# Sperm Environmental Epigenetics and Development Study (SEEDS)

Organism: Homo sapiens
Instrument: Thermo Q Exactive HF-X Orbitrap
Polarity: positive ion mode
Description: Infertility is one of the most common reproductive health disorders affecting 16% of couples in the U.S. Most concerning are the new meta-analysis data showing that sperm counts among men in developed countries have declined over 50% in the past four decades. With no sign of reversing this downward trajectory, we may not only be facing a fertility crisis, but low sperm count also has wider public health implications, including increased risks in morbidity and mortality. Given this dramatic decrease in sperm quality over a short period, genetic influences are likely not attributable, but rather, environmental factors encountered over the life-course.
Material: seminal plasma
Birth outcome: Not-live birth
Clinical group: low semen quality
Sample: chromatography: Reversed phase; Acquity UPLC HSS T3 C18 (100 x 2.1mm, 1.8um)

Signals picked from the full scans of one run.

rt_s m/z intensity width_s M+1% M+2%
70 280.139 2.2e7 8 11 -
70 170.033 1.4e7 6 - -
70 247.129 8.1e6 7 13 -
70 186.113 5.2e6 6 - -
70 74.060 5.2e6 30 - -
70 178.600 4.4e6 5 - -
70 394.187 3.5e6 5 - -
70 152.009 3.4e6 5 - -
70 214.107 2.7e6 6 - -
70 512.557 2.2e6 3 - -
70 124.039 1.6e6 16 - -
71 116.071 2.6e7 13 6 -
71 258.108 2.3e7 5 11 -
71 333.177 1.0e7 8 - -
71 185.031 8.7e6 5 - -
71 423.008 7.7e6 9 11 -
71 280.090 5.9e6 5 - -
71 106.050 5.8e6 27 - -
71 455.188 4.5e6 3 - -
71 472.695 4.5e6 5 45 -
71 241.082 4.3e6 5 - -
71 189.123 4.0e6 6 - -
71 202.119 3.6e6 6 - -
71 406.145 3.4e6 6 - -
71 377.057 3.4e6 5 - -
71 615.036 3.4e6 10 25 -
71 436.106 2.7e6 10 - -
71 142.025 1.6e6 5 - -
72 372.685 3.2e6 8 33 -
72 597.227 2.5e6 4 - -
72 189.005 1.8e6 11 - -
74 195.111 7.0e6 4 - -
74 299.117 5.3e6 6 - -
74 245.077 5.1e6 3 - -
74 391.183 4.3e6 4 - -
74 123.055 3.8e6 5 - -
74 139.005 2.7e6 5 - -
74 540.204 2.2e6 9 - -
74 134.045 1.6e6 8 - -
75 212.008 3.4e7 12 14 -
75 282.120 2.8e7 4 - -
75 438.981 2.0e7 11 15 11
75 308.523 1.6e7 7 25 -
75 368.659 8.4e6 4 36 -
75 215.010 6.8e6 10 - -
75 409.019 5.2e6 11 - -
75 428.978 5.0e6 11 - -
75 150.077 4.9e6 4 - -
75 404.035 3.3e6 6 - -
75 302.098 2.8e6 11 - -
75 284.135 2.5e6 4 - -
75 183.077 2.2e6 4 - -
75 200.103 2.0e6 4 - -
76 172.097 4.0e6 6 - -
76 299.062 2.8e6 72 - -
76 113.023 2.4e6 17 - -
76 351.149 2.1e6 10 - -
77 201.592 2.7e7 3 - -
77 138.043 1.2e7 4 - -
77 159.028 1.1e7 4 - -
77 292.959 5.2e6 6 - -
77 276.987 3.5e6 6 - -
77 291.951 2.6e6 7 - -
77 319.146 2.2e6 4 - -
77 246.134 1.6e6 9 - -
77 139.112 1.6e6 54 - -
78 195.123 2.7e7 3 - -
78 269.113 1.9e7 5 14 -
78 136.076 5.6e6 5 - -
78 396.151 5.2e6 7 19 -
78 266.088 3.2e6 4 - -
79 330.669 3.4e7 5 26 -
79 131.053 3.0e7 5 12 -
79 259.092 2.0e7 5 10 -
79 448.548 4.6e6 6 55 -
79 203.053 3.9e6 13 - -
79 154.086 3.8e6 5 - -
79 130.047 3.5e6 3 - -
79 226.069 2.9e6 7 - -
79 214.002 2.8e6 5 - -
79 130.046 1.8e6 7 - -
79 149.024 1.6e6 45 - -
80 505.244 3.3e7 4 46 -
80 525.218 1.6e7 4 48 -
80 350.481 1.1e7 9 47 -
80 322.502 1.1e7 6 45 -
80 389.130 5.2e6 4 - -
80 419.214 3.9e6 4 - -
80 222.030 3.5e6 4 - -
80 502.891 2.1e6 6 84 -
80 251.124 2.0e6 6 - -
80 335.817 2.0e6 6 40 -
81 232.052 2.8e7 5 - -
81 236.060 2.6e7 7 24 5
81 111.011 2.3e7 7 - -
81 261.061 1.7e7 5 - -
81 96.995 1.6e7 7 - -
81 178.057 1.4e7 5 12 -
81 149.027 1.0e7 5 - -
81 351.074 7.9e6 5 13 -
81 160.047 7.0e6 5 - -
81 336.097 6.7e6 5 34 -
81 131.016 6.7e6 5 - -
81 490.731 6.5e6 5 - -
81 297.031 6.2e6 5 - -
81 223.047 5.8e6 5 - -
81 327.489 5.3e6 5 - -
81 136.011 5.2e6 7 - -
81 174.973 5.0e6 5 - -
81 191.073 4.7e6 7 - -
81 123.011 4.2e6 5 - -
81 117.000 4.2e6 5 - -
81 188.988 3.8e6 5 - -
81 147.047 3.7e6 5 - -
81 251.026 2.8e6 7 - -
81 95.016 2.5e6 5 - -
81 237.024 2.4e6 5 - -
81 126.017 2.4e6 5 - -
81 442.041 2.3e6 5 - -
81 225.043 2.3e6 36 - -
81 433.046 2.2e6 5 - -
81 447.133 2.2e6 5 - -
81 225.060 2.1e6 63 - -
81 275.035 2.1e6 5 - -
81 313.003 2.1e6 7 - -
81 133.032 2.0e6 7 - -
81 459.025 1.9e6 5 - -
81 192.102 1.8e6 7 - -
81 230.106 1.8e6 5 - -
81 125.027 1.7e6 5 - -
81 380.137 1.7e6 5 - -
81 236.561 1.7e6 7 - -
81 78.985 1.6e6 5 - -
81 240.038 1.6e6 5 - -
83 223.064 2.2e7 63 - -
83 338.088 1.2e7 5 - -
83 266.998 1.1e7 7 - -
83 346.124 1.0e7 5 - -
83 251.035 5.4e6 5 - -
83 246.145 4.3e6 5 - -
83 461.059 4.2e6 5 - -
83 224.063 3.9e6 65 - -
83 430.727 3.9e6 5 - -
83 232.554 2.4e6 5 - -
83 287.487 2.3e6 3 - -
83 478.062 2.2e6 5 - -
83 249.076 2.0e6 7 - -
83 233.051 1.8e6 5 - -
83 342.597 1.8e6 5 - -
84 308.146 3.1e7 7 28 -
84 190.538 4.7e6 7 - -
84 615.285 1.8e6 7 - -
85 118.123 1.2e7 19 7 -
85 229.155 6.6e6 26 - -
85 242.113 4.1e6 3 - -
85 404.518 1.6e6 5 42 -
86 111.008 2.0e7 4 - -
86 175.024 8.7e6 4 - -
86 140.006 4.0e6 4 - -
86 162.076 3.0e6 8 - -
86 171.029 2.0e6 4 - -
86 158.017 1.9e6 4 - -
87 273.136 1.8e7 4 - -
87 532.273 1.2e7 4 - -
87 409.201 9.0e6 4 - -
87 154.048 1.5e6 4 - -
88 77.533 3.5e7 3 - -
88 91.054 2.5e7 4 - -
88 311.138 2.2e7 3 - -
88 77.534 1.8e7 5 - -
88 276.087 1.3e7 3 - -
88 119.049 1.1e7 5 - -
88 147.044 1.0e7 5 - -
88 120.981 7.1e6 15 - -
88 419.181 4.9e6 6 40 -
88 403.202 4.7e6 5 72 -
88 404.173 3.3e6 5 - -
88 628.269 2.0e6 5 50 -
90 132.958 8.9e6 10 - -
90 150.969 8.7e6 17 - -
90 136.953 7.3e6 15 - -
90 297.082 7.0e6 49 - -
90 149.961 5.4e6 12 - -
90 224.067 2.4e6 8 - -
90 164.985 2.3e6 10 - -
91 110.035 3.5e7 5 - -
91 711.330 1.5e7 5 86 -
91 190.071 9.8e6 6 - -
91 127.062 8.9e6 4 - -
91 356.920 7.1e6 5 - -
91 218.122 5.1e6 16 - -
91 212.053 3.5e6 8 - -
91 142.061 3.3e6 6 - -
92 266.796 2.9e7 3 - -
92 180.102 1.5e7 3 - -
92 661.325 3.8e6 4 - -
93 183.078 3.3e7 5 - -
93 103.054 3.2e7 7 - -
93 107.049 2.9e7 7 9 -
93 626.295 2.9e7 3 - -
